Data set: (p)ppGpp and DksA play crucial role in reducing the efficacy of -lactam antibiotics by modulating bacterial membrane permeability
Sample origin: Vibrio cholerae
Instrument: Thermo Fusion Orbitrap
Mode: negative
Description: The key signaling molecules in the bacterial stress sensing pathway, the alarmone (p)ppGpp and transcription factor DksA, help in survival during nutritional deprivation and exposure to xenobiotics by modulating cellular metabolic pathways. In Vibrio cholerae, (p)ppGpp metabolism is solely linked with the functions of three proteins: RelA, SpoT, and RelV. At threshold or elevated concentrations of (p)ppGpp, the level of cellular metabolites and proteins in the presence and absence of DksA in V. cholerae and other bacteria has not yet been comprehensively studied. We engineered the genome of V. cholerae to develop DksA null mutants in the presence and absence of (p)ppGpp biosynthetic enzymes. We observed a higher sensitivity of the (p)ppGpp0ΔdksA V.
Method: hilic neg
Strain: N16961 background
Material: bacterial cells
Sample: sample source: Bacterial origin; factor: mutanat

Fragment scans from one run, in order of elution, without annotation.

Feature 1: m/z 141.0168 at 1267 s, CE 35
59.014 100

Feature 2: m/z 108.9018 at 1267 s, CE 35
68.884 80 / 72.542 100 / 74.300 87 / 82.428 82

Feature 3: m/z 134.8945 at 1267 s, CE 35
59.013 35 / 87.903 20 / 93.952 16 / 99.925 51 / 107.050 20 / 134.894 100

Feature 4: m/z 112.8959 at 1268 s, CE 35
54.330 47 / 60.136 41 / 64.828 52 / 67.701 44 / 68.995 100 / 90.614 54

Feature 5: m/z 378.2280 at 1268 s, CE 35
59.013 97 / 81.036 47 / 87.098 50 / 92.928 90 / 97.054 56 / 108.902 100 / 110.899 67 / 146.070 47 / 173.113 46 / 329.029 60

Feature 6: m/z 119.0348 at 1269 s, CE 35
59.014 100

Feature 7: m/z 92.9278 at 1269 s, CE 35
55.152 35 / 57.405 36 / 58.385 37 / 59.013 53 / 60.198 40 / 65.014 100 / 66.250 41 / 82.613 42

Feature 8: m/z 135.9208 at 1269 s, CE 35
52.212 11 / 52.542 12 / 61.988 100 / 69.980 13 / 83.856 12 / 93.729 16 / 104.865 12 / 108.752 13

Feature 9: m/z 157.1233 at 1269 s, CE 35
59.014 100

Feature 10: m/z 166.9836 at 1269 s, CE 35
52.054 53 / 64.043 55 / 70.998 55 / 73.942 53 / 101.852 64 / 138.952 100 / 145.993 52 / 148.973 94 / 166.983 75

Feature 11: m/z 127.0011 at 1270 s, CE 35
50.827 13 / 53.237 15 / 55.052 13 / 59.014 100 / 79.084 14 / 88.592 13 / 125.359 15

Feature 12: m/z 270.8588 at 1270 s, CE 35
54.388 74 / 55.144 74 / 73.056 87 / 79.894 100 / 118.744 84 / 129.739 82 / 189.566 82 / 194.392 79 / 219.445 81 / 241.907 81

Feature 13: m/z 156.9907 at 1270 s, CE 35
59.014 100

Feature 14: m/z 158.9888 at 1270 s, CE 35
59.014 100 / 60.993 6 / 61.018 5

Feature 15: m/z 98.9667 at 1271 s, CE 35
52.812 30 / 53.135 26 / 57.995 26 / 59.597 25 / 60.575 25 / 60.993 100 / 79.928 29 / 85.323 30 / 88.379 25 / 88.715 29

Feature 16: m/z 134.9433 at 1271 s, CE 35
59.013 73 / 59.090 38 / 60.993 39 / 91.998 42 / 99.925 100 / 112.034 44

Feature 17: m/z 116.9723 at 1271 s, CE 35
59.013 100 / 60.369 42 / 61.199 47 / 65.561 55 / 70.407 47 / 73.425 44 / 80.661 46 / 91.240 43 / 92.831 47 / 96.696 45 / 99.925 58 / 102.576 46 / 114.284 44

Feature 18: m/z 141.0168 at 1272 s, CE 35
59.014 100

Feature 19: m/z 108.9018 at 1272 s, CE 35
51.038 79 / 51.386 100 / 52.658 83 / 60.924 89 / 68.087 91 / 73.551 97

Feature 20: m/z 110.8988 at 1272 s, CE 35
52.277 73 / 53.135 85 / 61.062 92 / 64.170 88 / 75.016 100 / 96.521 87

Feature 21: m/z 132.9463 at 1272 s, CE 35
59.013 100 / 66.386 21 / 67.593 18 / 79.060 20 / 80.375 20 / 86.060 20 / 89.565 19 / 89.612 21 / 105.216 24 / 115.188 21

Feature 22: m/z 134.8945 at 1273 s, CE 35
59.013 80 / 90.935 36 / 99.925 75 / 107.050 69 / 107.054 32 / 111.927 30 / 134.894 100

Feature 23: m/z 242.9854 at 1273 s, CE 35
59.014 100

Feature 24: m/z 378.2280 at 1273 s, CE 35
52.004 38 / 59.013 62 / 77.947 33 / 92.927 100 / 96.893 39 / 108.901 89 / 113.913 38 / 230.899 38 / 295.097 41 / 327.366 39

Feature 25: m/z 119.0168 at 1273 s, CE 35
59.014 100

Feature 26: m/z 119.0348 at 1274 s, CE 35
59.014 100

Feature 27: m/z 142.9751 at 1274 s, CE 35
59.013 100 / 80.916 4

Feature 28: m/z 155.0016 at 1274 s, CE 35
59.014 100

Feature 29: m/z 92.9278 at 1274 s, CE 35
56.030 43 / 59.013 100 / 61.080 43 / 65.014 52 / 85.096 48 / 90.896 56

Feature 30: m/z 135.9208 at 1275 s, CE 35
51.288 11 / 51.323 12 / 51.706 11 / 53.939 11 / 57.238 11 / 60.198 10 / 61.988 100 / 72.431 11 / 78.711 12 / 85.806 12 / 105.545 12 / 116.366 12

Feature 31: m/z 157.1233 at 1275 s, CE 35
59.014 100

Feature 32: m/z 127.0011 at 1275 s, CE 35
55.662 12 / 55.857 13 / 59.013 100 / 64.745 14 / 65.704 14 / 65.926 15 / 87.238 13 / 94.148 13

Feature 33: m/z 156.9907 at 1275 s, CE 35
59.014 100

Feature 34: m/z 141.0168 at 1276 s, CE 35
59.014 100

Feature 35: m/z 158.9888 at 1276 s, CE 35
59.014 100 / 60.993 7 / 61.018 6

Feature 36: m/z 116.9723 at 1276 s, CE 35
59.013 100 / 67.084 41 / 73.029 42 / 99.925 47 / 109.092 39

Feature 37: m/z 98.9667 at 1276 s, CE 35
59.013 27 / 60.993 100 / 65.892 20 / 73.012 22

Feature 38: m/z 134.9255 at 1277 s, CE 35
54.045 35 / 57.089 38 / 59.013 100 / 85.083 40 / 99.925 82 / 107.036 60

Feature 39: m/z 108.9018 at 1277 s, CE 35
58.210 92 / 83.368 100 / 83.391 90 / 83.637 94 / 90.492 99

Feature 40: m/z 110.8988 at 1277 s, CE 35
71.260 84 / 93.736 100 / 97.868 83

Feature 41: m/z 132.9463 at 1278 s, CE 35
57.814 19 / 59.014 100 / 97.324 19 / 107.911 17 / 115.540 24 / 128.740 20

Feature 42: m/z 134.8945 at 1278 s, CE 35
59.013 44 / 90.935 22 / 99.925 31 / 134.894 100

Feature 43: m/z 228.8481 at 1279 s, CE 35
51.040 51 / 92.928 100 / 124.010 48 / 137.839 48 / 186.964 58 / 218.111 54 / 227.171 53

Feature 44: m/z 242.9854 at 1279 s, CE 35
59.014 100

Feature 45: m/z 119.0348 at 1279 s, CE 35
59.014 100

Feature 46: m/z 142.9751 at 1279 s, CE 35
59.014 100

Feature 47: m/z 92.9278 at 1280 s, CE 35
53.462 33 / 65.014 100 / 65.998 41 / 71.559 33 / 90.630 32

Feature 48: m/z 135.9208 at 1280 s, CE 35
50.070 12 / 61.988 100 / 69.082 14 / 70.065 13 / 70.068 12 / 75.108 12 / 86.960 14 / 131.912 14

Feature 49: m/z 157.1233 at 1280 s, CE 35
59.014 100

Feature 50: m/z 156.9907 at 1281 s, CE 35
59.014 100

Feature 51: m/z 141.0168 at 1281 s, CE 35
59.014 100

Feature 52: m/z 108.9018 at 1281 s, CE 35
53.121 69 / 53.369 74 / 54.413 73 / 61.811 78 / 67.029 72 / 70.138 81 / 81.994 100 / 89.935 73 / 97.197 81 / 105.201 92

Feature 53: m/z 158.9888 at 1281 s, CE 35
59.014 100 / 60.993 5 / 61.018 5

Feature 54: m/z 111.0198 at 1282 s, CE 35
65.925 53 / 71.036 61 / 86.017 58 / 92.949 57 / 111.019 100

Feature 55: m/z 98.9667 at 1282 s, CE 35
52.593 26 / 54.090 27 / 59.701 26 / 60.176 24 / 60.993 100 / 93.688 26

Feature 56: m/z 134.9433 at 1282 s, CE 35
59.013 95 / 90.935 69 / 99.925 94 / 107.050 100

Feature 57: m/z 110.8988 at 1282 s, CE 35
50.712 90 / 68.330 87 / 74.566 89 / 75.636 100 / 79.358 81

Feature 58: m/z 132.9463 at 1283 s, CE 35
52.544 17 / 58.850 16 / 59.013 100 / 60.465 16 / 69.158 17 / 69.693 15 / 73.682 17 / 77.725 15 / 99.842 17 / 115.301 20

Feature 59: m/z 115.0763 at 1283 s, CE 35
68.025 55 / 75.311 58 / 76.561 45 / 77.639 53 / 94.701 41 / 115.076 100

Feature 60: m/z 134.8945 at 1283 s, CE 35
55.933 20 / 70.950 20 / 94.992 20 / 96.875 20 / 99.925 48 / 107.049 30 / 134.894 100

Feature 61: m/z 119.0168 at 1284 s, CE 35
59.014 100

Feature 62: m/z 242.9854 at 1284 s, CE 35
59.014 100 / 110.898 3

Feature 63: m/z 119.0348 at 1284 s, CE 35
59.014 100
